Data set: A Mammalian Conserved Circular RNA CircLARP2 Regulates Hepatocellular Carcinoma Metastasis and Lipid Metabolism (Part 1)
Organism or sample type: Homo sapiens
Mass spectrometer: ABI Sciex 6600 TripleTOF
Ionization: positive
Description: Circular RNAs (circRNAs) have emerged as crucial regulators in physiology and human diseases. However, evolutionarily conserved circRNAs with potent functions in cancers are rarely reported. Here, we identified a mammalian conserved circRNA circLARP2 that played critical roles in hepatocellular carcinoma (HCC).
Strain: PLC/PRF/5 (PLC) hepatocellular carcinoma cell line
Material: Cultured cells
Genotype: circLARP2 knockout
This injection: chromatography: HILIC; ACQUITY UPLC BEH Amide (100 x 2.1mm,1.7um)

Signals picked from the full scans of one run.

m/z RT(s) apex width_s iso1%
1153.989 325 5.9e3 6 26
1097.022 325 4.7e3 5 -
1183.521 325 3.4e3 3 -
1195.491 325 2.8e3 8 -
545.013 325 2.4e3 12 -
528.983 325 2.1e3 11 -
526.987 325 1.6e4 18 39
366.972 325 8.2e3 11 -
990.483 325 4.5e3 7 -
226.045 325 4.2e3 11 -
949.481 325 4.1e3 9 -
650.988 325 3.8e3 19 -
616.974 325 3.8e3 5 -
1031.482 325 3.7e3 8 -
736.965 325 3.4e3 7 -
1072.484 325 3.3e3 9 -
485.982 325 2.5e3 9 -
584.976 325 2.4e3 9 -
561.006 325 2.3e3 9 -
942.007 325 2.2e3 6 -
780.977 325 2.1e3 8 -
1187.008 325 2.0e3 16 -
825.975 326 1.5e4 5 15
1031.985 326 1.4e4 16 -
907.981 326 1.0e4 9 25
609.490 326 8.0e3 20 -
1071.984 326 5.7e3 9 28
282.978 326 4.0e3 10 -
326.055 326 3.7e3 11 -
508.991 326 2.9e3 10 -
614.981 326 2.9e3 11 -
575.973 326 2.6e3 5 -
801.960 326 2.5e3 5 -
595.968 326 2.2e3 7 -
418.984 326 2.0e3 11 -
989.983 327 8.3e3 8 24
785.478 327 6.2e3 7 -
867.474 327 5.8e3 5 -
390.991 327 5.5e3 12 -
908.486 327 5.3e3 6 -
